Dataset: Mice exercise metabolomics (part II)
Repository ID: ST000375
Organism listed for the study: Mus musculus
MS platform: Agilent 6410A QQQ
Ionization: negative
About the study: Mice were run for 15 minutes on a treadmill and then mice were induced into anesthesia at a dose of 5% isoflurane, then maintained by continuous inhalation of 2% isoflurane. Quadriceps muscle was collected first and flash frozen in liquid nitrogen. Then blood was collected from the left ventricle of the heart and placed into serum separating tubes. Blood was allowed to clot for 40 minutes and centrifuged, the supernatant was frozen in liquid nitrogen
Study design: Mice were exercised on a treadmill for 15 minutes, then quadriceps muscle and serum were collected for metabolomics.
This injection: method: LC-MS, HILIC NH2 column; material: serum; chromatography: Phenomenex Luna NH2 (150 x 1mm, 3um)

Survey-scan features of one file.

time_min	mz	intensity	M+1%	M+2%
1.81	261.138	1.5e3	-	-
1.81	128.043	1.4e3	-	-
1.81	220.073	1.2e3	-	-
1.81	304.175	1.0e3	-	-
1.81	353.147	9.8e2	-	-
1.81	133.005	9.5e2	-	-
1.81	327.026	9.4e2	-	-
1.81	494.295	9.0e2	-	-
1.81	339.043	8.4e2	-	-
1.82	173.051	1.7e3	-	-
1.82	358.138	1.1e3	-	-
1.82	377.096	1.1e3	-	-
1.82	414.260	1.1e3	-	-
1.82	498.278	7.8e2	-	-
1.82	135.037	7.8e2	-	-
1.82	345.163	7.5e2	-	-
1.82	232.072	7.4e2	-	-
1.84	235.120	1.2e3	-	-
1.84	195.044	9.3e2	-	-
1.84	470.259	8.8e2	-	-
1.84	375.202	8.8e2	-	-
1.84	231.097	8.4e2	-	-
1.86	254.968	1.8e3	-	-
1.86	434.299	1.2e3	-	-
1.86	198.971	1.1e3	-	-
1.86	494.303	9.6e2	-	-
1.86	471.264	8.9e2	-	-
1.86	173.081	8.7e2	-	-
1.87	204.920	1.7e3	-	-
1.87	794.947	1.4e3	-	-
1.87	265.154	1.3e3	-	-
1.87	694.956	1.2e3	-	-
1.87	94.987	1.2e3	-	-
1.87	744.957	1.2e3	-	-
1.87	173.086	1.1e3	-	-
1.87	333.162	8.3e2	-	-
1.87	476.314	7.4e2	-	-
1.87	164.986	7.4e2	-	-
1.89	259.124	1.3e3	-	-
1.89	465.285	1.2e3	-	-
1.89	255.034	1.1e3	-	-
1.89	515.290	8.9e2	-	-
1.89	599.372	8.6e2	-	-
1.89	131.000	8.3e2	-	-
1.91	127.044	9.9e2	-	-
1.91	511.319	8.8e2	-	-
1.91	448.277	8.6e2	-	-
1.91	406.269	7.4e2	-	-
1.92	254.965	1.3e3	-	-
1.92	393.283	1.3e3	-	-
1.92	198.972	9.2e2	-	-
1.92	591.337	8.5e2	-	-
1.94	407.275	1.3e3	-	-
1.94	145.055	9.2e2	-	-
1.94	187.105	8.5e2	-	-
1.94	517.278	7.8e2	-	-
1.94	365.231	7.6e2	-	-
1.96	134.978	1.4e3	-	-
1.96	393.272	1.2e3	-	-
1.96	438.288	1.1e3	-	-
1.96	335.323	1.1e3	-	-
1.97	224.169	1.3e3	-	-
1.97	132.942	1.2e3	-	-
1.99	529.464	1.3e3	46	-
2.01	410.332	1.8e3	-	-
2.01	585.345	1.7e3	37	-
2.01	227.205	1.7e3	-	-
2.01	364.292	1.3e3	-	-
2.01	241.148	1.3e3	-	-
2.01	395.291	1.3e3	-	-
2.01	113.065	1.1e3	-	-
2.01	655.557	8.4e2	-	-
2.01	424.381	8.2e2	-	-
2.01	213.189	8.0e2	-	-
2.01	243.126	7.5e2	-	-
2.02	353.328	1.4e3	-	-
2.02	683.585	1.3e3	52	-
2.02	225.165	1.3e3	-	-
2.02	364.287	1.2e3	-	-
2.02	403.309	1.2e3	-	-
2.02	427.357	1.1e3	-	-
2.02	473.290	1.1e3	-	-
2.02	563.557	1.0e3	40	-
2.02	346.277	7.9e2	-	-
2.02	285.182	7.6e2	-	-
2.04	138.946	1.5e3	-	-
2.04	473.225	1.4e3	-	-
2.04	98.957	1.4e3	-	-
2.04	259.126	1.2e3	-	-
2.04	273.136	1.0e3	-	-
2.04	465.277	9.4e2	-	-
2.04	269.247	8.5e2	-	-
2.04	348.296	7.5e2	-	-
2.04	217.108	7.4e2	-	-
2.04	90.989	7.3e2	-	-
2.06	241.143	1.3e3	-	-
2.06	261.135	1.1e3	-	-
2.06	171.106	9.9e2	-	-
2.06	880.022	9.1e2	-	-
2.06	279.135	8.8e2	-	-
2.06	357.195	7.9e2	-	-
2.07	226.183	9.4e2	-	-
2.07	309.302	8.4e2	-	-
2.09	215.097	1.2e3	-	-
2.09	174.060	1.1e3	-	-
2.09	232.925	1.0e3	-	-
2.09	254.960	8.3e2	-	-
2.09	398.350	8.2e2	-	-
2.09	254.914	7.7e2	-	-
2.09	192.908	7.6e2	-	-
2.09	404.299	7.5e2	-	-
2.11	168.968	1.3e3	-	-
2.11	210.922	1.2e3	-	-
2.11	149.011	1.1e3	-	-
2.12	297.052	1.6e3	-	-
2.12	285.051	9.6e2	-	-
2.14	215.043	7.7e2	-	-
2.16	176.934	8.4e2	-	-
2.17	156.954	1.6e3	-	-
2.17	224.034	1.0e3	-	-
2.19	204.915	1.2e3	-	-
2.19	386.820	9.8e2	-	-
2.19	143.071	7.6e2	-	-
2.19	489.388	7.4e2	-	-
2.21	131.093	1.5e3	-	-
2.21	314.082	1.0e3	-	-
2.22	241.220	1.4e3	-	-
2.22	352.856	1.1e3	-	-
2.22	241.061	8.3e2	-	-
2.22	211.134	7.5e2	-	-
2.24	436.286	7.9e2	-	-
2.26	279.131	9.7e2	-	-
2.26	269.142	7.9e2	-	-
2.27	158.128	1.1e3	-	-
2.27	315.146	9.3e2	-	-
2.29	386.823	9.9e2	-	-
2.29	351.308	8.4e2	-	-
2.29	206.113	7.7e2	-	-
2.29	390.291	7.3e2	-	-
2.31	243.123	1.2e3	-	-
2.31	224.030	1.1e3	-	-
2.31	173.081	7.6e2	-	-
2.32	399.207	8.0e2	-	-
2.32	275.109	8.0e2	-	-
2.32	145.051	7.3e2	-	-
2.34	233.046	1.8e3	-	-
2.34	232.925	1.5e3	-	-
2.34	168.963	1.4e3	-	-
2.34	253.021	9.3e2	-	-
2.34	98.953	9.0e2	-	-
2.34	390.815	7.5e2	-	-
2.36	285.178	1.6e3	-	-
2.36	143.072	1.1e3	-	-
2.36	354.856	1.0e3	-	-
2.36	469.240	8.3e2	-	-
2.37	357.188	1.6e3	-	-
2.37	247.054	1.5e3	-	-
2.37	983.995	9.7e2	-	-
2.39	173.959	1.8e3	-	-
2.39	215.092	1.1e3	-	-
2.39	313.137	1.1e3	-	-
2.39	896.015	8.6e2	-	-
2.39	123.042	7.8e2	-	-
2.41	139.077	1.6e3	-	-
2.41	155.951	1.3e3	-	-
2.41	195.100	8.9e2	-	-
2.41	279.137	8.1e2	-	-
2.42	116.929	1.6e3	-	-
2.42	361.191	1.5e3	-	-
2.42	705.993	1.4e3	-	-
2.42	1033.988	1.3e3	-	-
2.42	325.177	1.3e3	-	-
2.42	143.070	1.2e3	-	-
2.42	297.137	1.2e3	-	-
2.42	827.989	1.1e3	-	-
2.42	269.133	1.1e3	-	-
2.42	337.189	1.0e3	-	-
2.42	185.155	9.6e2	-	-
2.42	151.075	9.1e2	-	-
2.42	159.068	8.7e2	-	-
2.42	111.046	8.1e2	-	-
2.42	163.074	7.3e2	-	-
2.44	129.058	1.8e3	-	-
2.44	467.242	1.7e3	-	-
2.44	87.010	1.6e3	-	-
2.44	415.214	1.5e3	-	-
2.44	225.110	1.4e3	-	-
2.44	275.150	1.3e3	-	-
2.44	388.817	1.3e3	-	-
2.44	169.088	1.2e3	-	-
2.44	115.041	1.1e3	-	-
2.44	355.175	1.1e3	-	-
2.44	371.180	1.1e3	-	-
2.44	171.103	1.1e3	-	-
2.44	369.168	1.1e3	-	-
2.44	245.134	1.0e3	-	-
2.44	1041.042	9.9e2	-	-
2.44	529.272	9.1e2	-	-
2.44	311.163	8.8e2	-	-
2.44	138.021	7.9e2	-	-
2.44	277.137	7.6e2	-	-
2.44	994.032	7.3e2	-	-
2.46	99.046	1.7e3	-	-
2.46	357.182	1.7e3	-	-
2.46	535.282	1.6e3	-	-
2.46	285.174	1.6e3	-	-
2.46	473.238	1.6e3	-	-
2.46	199.167	1.5e3	-	-
2.46	489.264	1.5e3	-	-
2.46	291.144	1.5e3	-	-
2.46	507.272	1.5e3	-	-
2.46	479.247	1.5e3	-	-
2.46	491.260	1.4e3	-	-
2.46	437.229	1.4e3	-	-
2.46	127.041	1.4e3	-	-
2.46	423.216	1.4e3	-	-
2.46	459.239	1.4e3	-	-
2.46	303.160	1.4e3	-	-
2.46	565.298	1.4e3	-	-
2.46	563.296	1.3e3	-	-
2.46	201.077	1.3e3	-	-
2.46	497.252	1.3e3	-	-
2.46	305.158	1.3e3	-	-
2.46	411.203	1.3e3	-	-
2.46	137.061	1.2e3	-	-
2.46	413.201	1.2e3	-	-
2.46	251.130	1.1e3	-	-
2.46	471.238	1.0e3	-	-
2.46	545.269	1.0e3	-	-
2.46	97.067	9.6e2	-	-
2.46	199.098	8.8e2	-	-
2.46	581.958	8.3e2	-	-
2.46	95.051	7.8e2	-	-
2.46	151.040	7.7e2	-	-
2.47	235.181	1.9e3	-	-
2.47	387.194	1.8e3	-	-
2.47	377.199	1.8e3	-	-
2.47	301.152	1.6e3	-	-
2.47	583.303	1.6e3	-	-
2.47	485.243	1.6e3	-	-
2.47	579.299	1.5e3	-	-
2.47	269.138	1.5e3	-	-
2.47	475.246	1.5e3	-	-
2.47	289.132	1.5e3	-	-
2.47	585.311	1.4e3	-	-
2.47	153.092	1.4e3	-	-
2.47	547.280	1.3e3	-	-
2.47	127.074	1.3e3	-	-
2.47	217.106	1.2e3	-	-
2.47	57.035	1.2e3	-	-
2.47	439.212	1.2e3	-	-
2.47	575.286	1.1e3	-	-
2.47	607.315	1.1e3	-	-
2.47	499.247	1.1e3	-	-
2.47	625.327	1.1e3	-	-
2.47	501.238	1.1e3	-	-
2.47	577.286	1.0e3	-	-
2.47	655.347	1.0e3	-	-
2.47	629.321	1.0e3	-	-
2.47	611.317	1.0e3	-	-
2.47	603.309	9.9e2	-	-
2.47	561.286	9.9e2	-	-
2.47	167.071	9.6e2	-	-
2.47	146.027	9.5e2	-	-
2.47	73.030	8.9e2	-	-
2.47	647.327	8.6e2	-	-
2.47	510.258	7.6e2	-	-
2.47	589.293	7.6e2	-	-
2.49	557.277	1.9e3	-	-
2.49	543.267	1.7e3	-	-
2.49	527.273	1.7e3	-	-
2.49	613.313	1.7e3	-	-
2.49	601.306	1.7e3	-	-
2.49	537.272	1.6e3	-	-
2.49	617.304	1.6e3	-	-
2.49	597.306	1.5e3	-	-
2.49	553.290	1.4e3	-	-
2.49	569.287	1.4e3	-	-
2.49	233.153	1.3e3	-	-
2.49	631.315	1.3e3	-	-
2.49	595.303	1.2e3	-	-
2.49	571.290	1.2e3	-	-
2.49	269.245	1.1e3	-	-
2.49	691.343	1.1e3	-	-
2.49	641.339	1.1e3	-	-
2.49	669.340	9.6e2	-	-
2.49	173.080	9.6e2	-	-
2.49	627.320	9.3e2	-	-
2.49	645.323	8.3e2	-	-
2.49	120.039	8.2e2	-	-
2.49	729.374	7.7e2	-	-
2.49	699.368	7.7e2	-	-
2.51	687.351	1.1e3	-	-
2.51	643.338	8.7e2	-	-
2.52	281.248	1.5e3	-	-
2.52	347.177	1.0e3	-	-
2.52	417.076	1.0e3	-	-
2.52	176.929	8.9e2	-	-
2.52	794.948	8.4e2	-	-
2.56	241.111	9.9e2	-	-
2.56	280.986	9.8e2	-	-
2.56	380.975	8.7e2	-	-
2.56	748.526	8.6e2	-	-
2.57	766.541	1.4e3	62	-
2.57	269.249	1.1e3	-	-
2.57	726.546	7.6e2	-	-
2.57	742.537	7.5e2	-	-
2.59	265.148	1.8e3	-	-
2.59	225.164	8.2e2	-	-
2.61	94.984	1.2e3	-	-
2.61	580.965	9.1e2	-	-
2.61	197.000	7.3e2	-	-
2.62	254.961	1.0e3	-	-
2.62	494.970	1.0e3	-	-
2.62	171.104	8.0e2	-	-
2.64	532.365	1.4e3	-	-
2.66	594.966	1.7e3	-	-
2.66	270.887	1.1e3	-	-
2.66	351.221	8.4e2	-	-
2.66	132.940	8.3e2	-	-
2.69	254.964	1.1e3	-	-
2.69	480.975	8.9e2	-	-
2.69	375.199	7.8e2	-	-
2.71	134.980	1.1e3	-	-
2.72	544.969	1.2e3	-	-
2.74	344.992	8.5e2	-	-
2.74	257.058	8.3e2	-	-
2.76	199.176	1.7e3	-	-
2.76	261.064	1.3e3	-	-
2.76	430.976	9.7e2	-	-
2.77	380.981	1.3e3	-	-
2.77	421.223	9.6e2	-	-
2.77	289.077	8.2e2	-	-
2.79	494.976	1.1e3	-	-
2.79	351.226	8.1e2	-	-
2.79	185.089	8.0e2	-	-
2.81	230.992	1.3e3	-	-
2.82	269.251	1.5e3	-	-
2.82	744.952	1.0e3	-	-
2.84	744.958	1.1e3	-	-
2.84	263.058	9.7e2	-	-
2.86	275.114	9.0e2	-	-
2.86	187.102	8.6e2	-	-
2.86	261.137	7.5e2	-	-
2.87	156.954	1.8e3	-	-
2.87	293.182	1.3e3	-	-
2.87	277.130	7.9e2	-	-
2.87	215.099	7.5e2	-	-
2.89	156.957	1.7e3	-	-
2.89	694.956	1.5e3	-	-
2.89	130.998	1.4e3	-	-
2.89	155.073	1.1e3	-	-
2.89	292.892	1.1e3	-	-
2.89	394.979	1.0e3	-	-
2.92	208.939	1.3e3	-	-
2.92	188.944	9.3e2	-	-
2.92	391.196	7.8e2	-	-
2.94	644.961	1.4e3	-	-
2.94	253.219	1.4e3	-	-
2.96	155.950	1.4e3	-	-
2.96	194.987	1.2e3	-	-
2.96	113.062	8.9e2	-	-
2.97	280.988	1.6e3	-	-
2.97	254.964	1.3e3	-	-
2.97	287.110	7.7e2	-	-
2.99	224.170	1.1e3	-	-
2.99	289.083	8.5e2	-	-
2.99	336.906	8.2e2	-	-
2.99	168.970	8.2e2	-	-
3.02	175.167	8.0e2	-	-
3.02	258.924	7.5e2	-	-
3.07	213.191	8.8e2	-	-
3.07	480.972	8.6e2	-	-
3.09	275.115	1.2e3	-	-
3.09	127.044	7.4e2	-	-
3.11	257.052	1.4e3	-	-
3.11	351.222	8.9e2	-	-
3.11	391.208	8.5e2	-	-
3.11	287.115	7.4e2	-	-
3.11	270.882	7.3e2	-	-
3.12	253.223	1.4e3	-	-
3.12	430.974	1.2e3	-	-
3.12	248.052	7.7e2	-	-
3.14	210.922	1.6e3	-	-
3.14	176.933	9.6e2	-	-
3.16	271.093	1.8e3	-	-
3.16	494.972	1.3e3	-	-
3.16	138.945	9.9e2	-	-
3.17	307.199	1.3e3	-	-
3.19	230.990	1.7e3	-	-
3.21	277.131	9.3e2	-	-
3.21	204.917	7.9e2	-	-
3.22	337.214	7.9e2	-	-
3.22	196.996	7.8e2	-	-
3.24	444.976	1.1e3	-	-
3.24	705.989	1.0e3	-	-
3.26	230.993	1.8e3	-	-
3.26	225.087	1.5e3	-	-
3.27	134.977	1.3e3	-	-
3.27	280.991	1.1e3	-	-
